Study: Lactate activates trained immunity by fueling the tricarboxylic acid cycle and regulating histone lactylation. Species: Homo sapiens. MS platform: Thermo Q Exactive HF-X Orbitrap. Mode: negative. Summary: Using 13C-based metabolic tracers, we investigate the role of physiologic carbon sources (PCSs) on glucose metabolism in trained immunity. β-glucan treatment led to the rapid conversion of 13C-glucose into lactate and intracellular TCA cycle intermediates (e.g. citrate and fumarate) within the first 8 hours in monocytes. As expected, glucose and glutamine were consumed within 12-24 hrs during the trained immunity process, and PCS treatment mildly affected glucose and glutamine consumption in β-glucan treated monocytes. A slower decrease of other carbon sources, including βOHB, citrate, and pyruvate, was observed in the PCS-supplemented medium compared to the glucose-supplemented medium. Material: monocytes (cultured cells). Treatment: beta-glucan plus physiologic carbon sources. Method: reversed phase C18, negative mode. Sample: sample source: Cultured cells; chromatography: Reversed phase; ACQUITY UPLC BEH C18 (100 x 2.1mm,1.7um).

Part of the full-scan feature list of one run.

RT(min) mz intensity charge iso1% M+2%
1.27 243.063 8.8e5 1 8 1
1.27 279.039 5.0e5 1 9 29
1.27 306.058 2.1e5 1 9 2
1.30 89.025 1.4e6 - - -
1.31 220.029 7.3e5 1 7 4
1.42 210.045 9.3e5 1 6 4
1.42 124.008 3.2e5 - - -
1.47 130.088 3.4e5 - - -
1.48 89.025 1.1e6 1 3 -
1.48 146.939 2.2e5 - - -
1.50 218.104 2.9e6 1 9 1
1.57 89.025 8.5e5 - - -
1.59 134.048 2.3e5 - - -
1.61 89.025 1.1e6 - - -
1.61 124.008 2.8e5 - - -
1.67 89.025 1.2e6 - - -
1.67 134.048 5.1e5 - - -
1.70 134.048 5.5e5 - - -
1.79 89.025 8.2e5 - - -
1.83 89.025 9.1e5 - - -
1.83 124.008 2.5e5 - - -
1.88 89.025 8.5e5 - - -
1.90 89.025 9.3e5 - - -
1.92 116.907 3.9e5 - - -
1.94 135.032 7.9e5 - - -
1.95 89.025 7.8e5 - - -
1.96 118.904 2.2e6 1 1 32
1.97 134.048 9.6e5 - - -
1.97 172.958 2.9e5 - - -
1.98 89.025 8.1e5 - - -
1.98 160.897 7.4e5 1 2 101
1.98 164.891 2.4e5 - - -
1.99 116.907 2.3e6 1 1 98
2.00 89.025 8.8e5 - - -
2.01 135.032 1.6e6 - - -
2.01 134.048 1.2e6 - - -
2.02 267.074 5.7e6 - - -
2.03 89.025 7.5e5 - - -
2.03 120.902 7.3e5 - - -
2.04 135.032 1.7e6 1 5 -
2.05 89.025 8.5e5 - - -
2.06 268.077 8.0e5 1 2 1
2.08 118.904 1.5e6 - - -
2.09 535.155 2.1e5 1 21 4
2.11 89.025 7.8e5 - - -
2.17 89.025 8.8e5 - - -
2.20 282.085 2.1e5 1 10 -
2.25 89.025 7.3e5 - - -
2.26 124.008 2.2e5 - - -
2.27 89.025 6.5e5 - - -
2.30 89.025 7.6e5 - - -
2.30 172.958 2.8e5 - - -
2.30 124.008 2.5e5 - - -
2.34 124.008 2.1e5 - - -
2.36 237.092 2.3e5 - - -
2.38 174.024 2.8e5 1 6 5
2.40 325.108 8.8e5 1 11 4
2.42 190.055 2.5e5 1 6 4
2.46 173.102 2.0e5 - - -
2.47 89.025 7.7e5 - - -
2.54 164.072 3.8e6 1 0 -
2.54 165.075 3.5e5 1 5 -
2.54 173.102 2.3e5 - - -
2.61 283.069 1.6e6 1 10 1
2.63 124.008 2.1e5 - - -
2.65 89.025 7.2e5 - - -
2.72 89.025 6.3e5 - - -
2.74 252.055 4.6e5 1 8 4
2.75 174.957 2.4e5 - - -
2.76 89.025 6.9e5 - - -
2.76 124.008 3.1e5 - - -
2.80 89.025 7.6e5 - - -
2.85 341.086 2.4e5 1 11 8
2.85 174.957 2.4e5 - - -
2.91 172.992 2.6e6 1 6 4
2.91 178.051 2.4e5 - - -
2.97 89.025 6.9e5 - - -
2.97 174.957 2.3e5 - - -
2.99 322.951 3.6e5 1 8 93
2.99 209.990 2.7e5 1 5 8
3.01 202.018 2.0e6 1 7 4
3.05 89.025 8.0e5 - - -
3.08 124.008 2.0e5 - - -
3.10 203.083 1.6e6 1 11 -
3.12 212.003 1.5e6 - - -
3.13 89.025 6.8e5 - - -
3.13 124.008 2.3e5 - - -
3.15 89.025 6.7e5 - - -
3.23 124.008 3.2e5 1 2 1
3.25 89.025 7.6e5 - - -
3.26 124.008 3.3e5 1 2 -
3.29 174.957 2.5e5 - - -
3.29 89.025 6.5e5 - - -
3.33 89.025 5.8e5 - - -
3.34 174.957 2.4e5 - - -
3.37 89.025 6.0e5 - - -
3.37 124.008 2.8e5 - - -
3.40 89.025 6.1e5 - - -
3.40 188.039 4.8e5 - - -
3.40 192.067 3.5e5 1 9 -
